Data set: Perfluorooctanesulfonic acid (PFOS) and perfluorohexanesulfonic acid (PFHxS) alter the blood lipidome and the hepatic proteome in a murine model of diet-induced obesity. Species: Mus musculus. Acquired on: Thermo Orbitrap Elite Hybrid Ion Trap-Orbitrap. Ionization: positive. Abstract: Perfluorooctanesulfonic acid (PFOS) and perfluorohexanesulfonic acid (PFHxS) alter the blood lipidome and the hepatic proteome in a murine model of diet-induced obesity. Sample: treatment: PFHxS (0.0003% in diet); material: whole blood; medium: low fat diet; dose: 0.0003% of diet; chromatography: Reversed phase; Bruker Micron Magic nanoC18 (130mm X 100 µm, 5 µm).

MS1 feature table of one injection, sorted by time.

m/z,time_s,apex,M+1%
458.971,2486,7.6e2,-
395.063,2489,3.3e3,-
354.711,2489,1.4e3,-
354.770,2489,1.2e3,-
877.178,2489,6.2e2,-
355.597,2491,1.7e3,-
355.347,2491,1.1e3,-
354.784,2491,1.1e3,-
356.534,2491,7.8e2,-
354.604,2497,1.5e3,-
355.327,2497,1.3e3,-
473.344,2499,1.5e3,-
354.619,2499,1.4e3,-
354.780,2499,1.2e3,-
581.241,2502,1.6e4,31
374.102,2502,3.9e3,-
385.293,2502,1.8e3,-
709.344,2502,1.5e3,-
469.117,2502,1.4e3,-
354.515,2502,7.3e2,-
355.482,2505,1.9e3,-
354.659,2505,1.3e3,-
354.623,2508,1.8e3,-
685.004,2508,6.6e2,-
355.668,2508,6.4e2,-
453.140,2511,2.3e3,-
352.959,2511,9.8e2,-
492.034,2511,8.2e2,-
354.477,2514,8.1e2,-
356.470,2514,6.2e2,-
399.309,2517,4.2e3,25
411.097,2517,1.6e3,-
411.133,2517,7.8e2,-
355.653,2517,7.1e2,-
788.613,2518,2.9e3,-
411.173,2518,2.1e3,38
354.660,2518,2.0e3,-
355.456,2518,1.6e3,-
355.565,2518,1.5e3,-
355.640,2518,1.1e3,-
353.267,2518,8.2e2,-
1149.325,2518,7.4e2,-
877.178,2521,7.5e2,-
355.684,2521,7.4e2,-
355.628,2521,7.0e2,-
595.583,2522,2.3e3,39
354.752,2522,1.8e3,-
593.597,2522,1.1e3,-
1045.263,2522,9.6e2,-
552.506,2522,9.2e2,-
523.471,2522,8.2e2,-
564.125,2522,8.1e2,-
463.949,2522,7.0e2,-
632.568,2522,6.1e2,-
639.627,2526,7.5e3,-
579.533,2526,1.2e3,-
813.619,2526,1.0e3,77
427.074,2526,8.6e2,-
508.083,2526,8.1e2,-
1097.257,2526,7.6e2,-
668.176,2526,7.3e2,-
747.608,2526,6.6e2,-
1097.235,2526,6.5e2,104
507.107,2527,1.3e3,-
369.336,2527,9.0e2,-
754.616,2527,7.5e2,-
355.510,2529,1.7e3,-
563.131,2529,1.4e3,-
603.157,2529,9.5e2,-
857.184,2529,8.7e2,-
355.711,2529,8.4e2,-
545.115,2529,7.8e2,-
803.158,2529,6.8e2,-
927.267,2529,6.3e2,-
704.211,2531,6.8e2,-
355.548,2541,1.8e3,-
354.585,2544,2.0e3,-
788.109,2544,9.0e2,-
354.675,2546,4.1e3,-
355.531,2546,3.4e3,-
354.626,2546,3.3e3,-
354.735,2546,2.3e3,-
354.538,2546,2.1e3,-
354.600,2546,2.1e3,-
355.673,2546,2.0e3,-
729.140,2546,1.6e3,-
354.560,2546,1.5e3,-
1153.280,2546,1.1e3,-
417.040,2548,1.5e4,-
433.089,2548,1.4e4,-
389.112,2548,8.3e3,-
374.080,2548,8.2e3,-
667.175,2548,8.0e3,-
375.077,2548,6.3e3,-
354.806,2548,5.7e3,35
355.449,2548,5.5e3,-
354.589,2548,5.1e3,39
355.400,2548,5.1e3,35
420.993,2548,5.0e3,-
355.464,2548,4.5e3,39
355.375,2548,4.5e3,-
354.681,2548,4.3e3,-
354.744,2548,4.3e3,-
355.334,2548,4.0e3,-
355.469,2548,3.9e3,51
355.441,2548,3.9e3,-
354.688,2548,3.8e3,-
354.667,2548,3.7e3,-
354.739,2548,3.7e3,-
355.550,2548,3.7e3,-
354.819,2548,3.6e3,-
355.456,2548,3.6e3,-
354.774,2548,3.5e3,-
354.649,2548,3.4e3,-
354.699,2548,3.4e3,-
354.727,2548,3.3e3,27
354.606,2548,3.3e3,-
402.988,2548,3.1e3,-
354.731,2548,3.1e3,-
355.605,2548,3.1e3,-
354.718,2548,2.9e3,-
354.694,2548,2.9e3,-
355.510,2548,2.9e3,-
355.410,2548,2.8e3,71
355.391,2548,2.8e3,33
355.680,2548,2.7e3,-
354.519,2548,2.7e3,-
355.414,2548,2.7e3,-
354.644,2548,2.7e3,-
355.419,2548,2.6e3,-
354.797,2548,2.6e3,-
354.782,2548,2.5e3,-
354.760,2548,2.5e3,-
354.476,2548,2.3e3,-
354.580,2548,2.2e3,-
354.634,2548,2.1e3,-
355.347,2548,2.0e3,-
367.376,2548,1.9e3,-
930.491,2548,1.9e3,-
876.201,2548,1.9e3,-
1097.235,2548,1.8e3,-
1095.257,2548,1.8e3,-
356.512,2548,1.8e3,-
355.661,2548,1.8e3,-
355.575,2548,1.8e3,-
354.484,2548,1.7e3,-
356.400,2548,1.6e3,-
450.113,2548,1.6e3,-
356.444,2548,1.6e3,-
355.644,2548,1.5e3,-
355.625,2548,1.5e3,-
356.601,2548,1.4e3,-
355.635,2548,1.3e3,-
713.109,2548,1.1e3,-
356.496,2548,9.9e2,-
1173.254,2548,8.8e2,-
354.609,2552,3.2e3,-
354.196,2552,3.0e3,-
354.790,2552,2.9e3,-
355.437,2552,2.6e3,-
355.544,2552,2.6e3,-
355.387,2552,2.4e3,38
355.355,2552,2.2e3,-
355.426,2552,2.2e3,-
355.570,2552,2.2e3,-
354.708,2552,2.1e3,-
355.405,2552,2.1e3,97
355.581,2552,1.8e3,-
355.656,2552,1.7e3,-
354.489,2552,1.7e3,-
355.616,2552,1.7e3,-
355.611,2552,1.6e3,-
435.087,2552,1.3e3,-
492.034,2552,9.3e2,-
355.477,2555,3.2e3,28
355.429,2555,2.9e3,-
354.617,2555,2.8e3,-
355.351,2555,2.4e3,-
523.132,2555,2.0e3,-
354.512,2555,1.9e3,-
355.364,2555,1.8e3,-
354.554,2555,1.6e3,-
1222.343,2555,1.4e3,-
355.620,2555,1.4e3,-
384.042,2555,9.7e2,-
354.192,2557,6.2e3,-
354.765,2557,2.8e3,-
355.516,2557,2.7e3,-
355.555,2557,2.6e3,-
355.366,2557,2.4e3,-
355.666,2557,2.1e3,-
354.712,2557,2.0e3,-
355.587,2557,1.9e3,-
1192.301,2557,1.1e3,-
356.665,2557,9.8e2,-
354.660,2561,2.3e3,-
467.101,2564,1.9e3,-
354.572,2564,1.7e3,-
355.327,2564,1.5e3,-
1077.304,2564,8.6e2,-
365.284,2567,1.1e3,-
386.970,2567,9.8e2,-
679.154,2573,3.3e3,-
355.598,2573,2.6e3,-
487.360,2573,2.0e3,-
443.334,2573,2.0e3,-
364.261,2573,1.8e3,-
355.431,2573,1.7e3,-
777.231,2573,1.6e3,-
429.635,2573,1.3e3,-
619.437,2573,1.2e3,-
439.125,2573,1.1e3,-
565.565,2576,8.1e3,-
383.331,2576,7.1e3,-
366.372,2576,6.6e3,-
788.614,2576,5.3e3,-
595.582,2576,4.9e3,-
354.337,2576,4.1e3,-
783.185,2576,4.0e3,-
354.812,2576,3.3e3,-
551.502,2576,3.1e3,-
354.639,2576,2.9e3,-
370.085,2576,2.6e3,-
785.145,2576,2.5e3,53
355.502,2576,2.3e3,-
1057.295,2576,2.3e3,-
714.090,2576,2.2e3,-
747.571,2576,2.2e3,-
429.440,2576,2.1e3,-
428.519,2576,1.9e3,-
1099.234,2576,1.8e3,-
507.065,2576,1.7e3,-
814.630,2576,1.5e3,-
691.714,2576,1.5e3,-
745.190,2576,1.4e3,-
363.250,2576,1.4e3,-
1149.325,2576,1.4e3,-
550.628,2576,1.3e3,-
876.180,2576,1.2e3,-
773.587,2576,1.1e3,-
428.651,2576,1.1e3,-
354.192,2578,3.9e3,-
1147.325,2578,2.3e3,-
354.345,2578,2.0e3,-
656.121,2578,1.3e3,-
681.152,2578,1.2e3,-
427.074,2578,1.1e3,-
355.582,2581,1.1e3,-
413.324,2587,5.6e3,-
545.115,2587,3.0e3,-
403.018,2587,2.7e3,-
502.141,2587,2.3e3,-
393.296,2587,1.6e3,-
471.135,2587,1.5e3,-
354.633,2587,1.5e3,-
485.114,2587,1.4e3,-
428.501,2587,1.3e3,-
355.384,2591,2.2e3,-
766.421,2591,1.9e3,-
429.703,2591,1.8e3,-
429.713,2591,1.3e3,-
786.163,2592,2.7e3,-
488.125,2592,1.7e3,-
469.117,2595,7.2e3,29
435.086,2595,2.0e3,-
476.040,2595,1.5e3,-
492.034,2595,1.5e3,-
429.502,2595,1.5e3,-
577.517,2599,3.8e3,-
579.533,2599,3.1e3,-
593.596,2599,3.0e3,-
523.471,2599,2.0e3,-
367.336,2599,1.6e3,-
429.744,2599,1.4e3,-
369.351,2602,1.5e4,23
765.154,2602,1.4e4,72
799.181,2602,1.4e4,67
850.249,2602,1.2e4,66
1073.307,2602,1.0e4,71
580.104,2602,1.0e4,-
782.567,2602,9.0e3,34
1072.306,2602,8.6e3,-
760.199,2602,8.1e3,68
788.616,2602,7.8e3,45
581.101,2602,7.6e3,-
718.573,2602,7.0e3,45
734.568,2602,6.4e3,66
605.548,2602,6.4e3,45
806.567,2602,6.2e3,35
397.117,2602,5.5e3,-
372.347,2602,5.1e3,-
1151.279,2602,5.0e3,-
603.156,2602,5.0e3,-
758.568,2602,4.9e3,50
619.096,2602,4.9e3,-
913.192,2602,4.7e3,85
784.584,2602,4.6e3,52
536.966,2602,4.2e3,-
595.135,2602,4.2e3,-
820.208,2602,4.1e3,-
925.269,2602,4.1e3,-
746.604,2602,3.9e3,-
746.568,2602,3.9e3,-
566.568,2602,3.9e3,-
402.020,2602,3.8e3,-
354.544,2602,3.5e3,-
753.612,2602,3.5e3,-
812.615,2602,3.3e3,-
433.065,2602,3.2e3,-
354.767,2602,3.1e3,-
1076.303,2602,2.9e3,-
703.574,2602,2.9e3,-
550.627,2602,2.7e3,-
1005.511,2602,2.6e3,-
631.564,2602,2.5e3,-
1146.325,2602,2.5e3,-
732.552,2602,2.4e3,-
467.373,2602,2.4e3,-
428.691,2602,2.3e3,-
641.069,2602,2.3e3,-
531.101,2602,2.2e3,-
508.102,2602,2.2e3,-
876.199,2602,2.2e3,-
832.583,2602,2.1e3,-
410.382,2602,2.1e3,-
567.050,2602,2.0e3,-
385.235,2602,2.0e3,-
577.089,2602,2.0e3,-
715.088,2602,2.0e3,-
444.105,2602,2.0e3,-
1004.510,2602,2.0e3,-
785.128,2602,1.9e3,-
680.155,2602,1.9e3,-
450.114,2602,1.9e3,-
1045.263,2602,1.9e3,-
428.512,2602,1.8e3,-
355.466,2602,1.8e3,-
787.108,2602,1.7e3,-
621.095,2602,1.6e3,-
684.006,2602,1.6e3,-
757.025,2602,1.6e3,-
383.243,2602,1.5e3,-
458.971,2602,1.5e3,-
1221.344,2602,1.5e3,-
861.162,2602,1.4e3,-
353.267,2606,7.2e3,-
1154.279,2606,2.8e3,-
355.417,2606,2.4e3,-
916.191,2606,1.4e3,-
933.222,2606,1.2e3,-
427.924,2610,3.0e3,-
354.597,2610,2.2e3,-
355.606,2610,2.1e3,-
374.102,2613,8.6e3,-
354.697,2613,5.5e3,-
354.626,2613,4.8e3,-
355.453,2613,4.7e3,-
355.520,2613,4.0e3,-
355.441,2613,4.0e3,-
355.395,2613,3.6e3,-
355.403,2613,3.4e3,-
355.526,2613,3.2e3,-
355.475,2613,3.1e3,-
428.594,2613,3.0e3,-
355.448,2613,2.8e3,-
453.219,2613,2.8e3,-
429.686,2613,2.5e3,-
354.756,2613,2.0e3,-
597.152,2613,2.0e3,-
656.121,2613,1.8e3,-
694.116,2613,1.5e3,-
639.142,2613,1.4e3,-
355.338,2617,3.9e3,-
354.751,2617,3.3e3,-
355.571,2617,2.8e3,-
354.576,2617,2.0e3,-
355.614,2617,1.4e3,-
355.482,2620,3.3e3,-
355.469,2620,3.1e3,56
354.644,2620,2.7e3,-
354.669,2620,2.5e3,-
429.754,2620,1.2e3,-
840.440,2624,2.3e3,78
354.631,2624,1.8e3,-
354.623,2625,3.5e3,-
453.140,2626,6.5e3,31
639.071,2633,6.5e3,-
535.969,2633,6.4e3,-
576.158,2633,5.6e3,-
355.531,2633,4.1e3,-
354.806,2633,4.1e3,-
753.173,2633,3.9e3,-
354.608,2633,3.7e3,-
354.663,2633,3.6e3,-
546.096,2633,3.5e3,-
355.412,2633,3.4e3,-
429.545,2633,3.2e3,-
729.139,2633,3.2e3,-
355.538,2633,3.1e3,-
772.584,2633,3.1e3,-
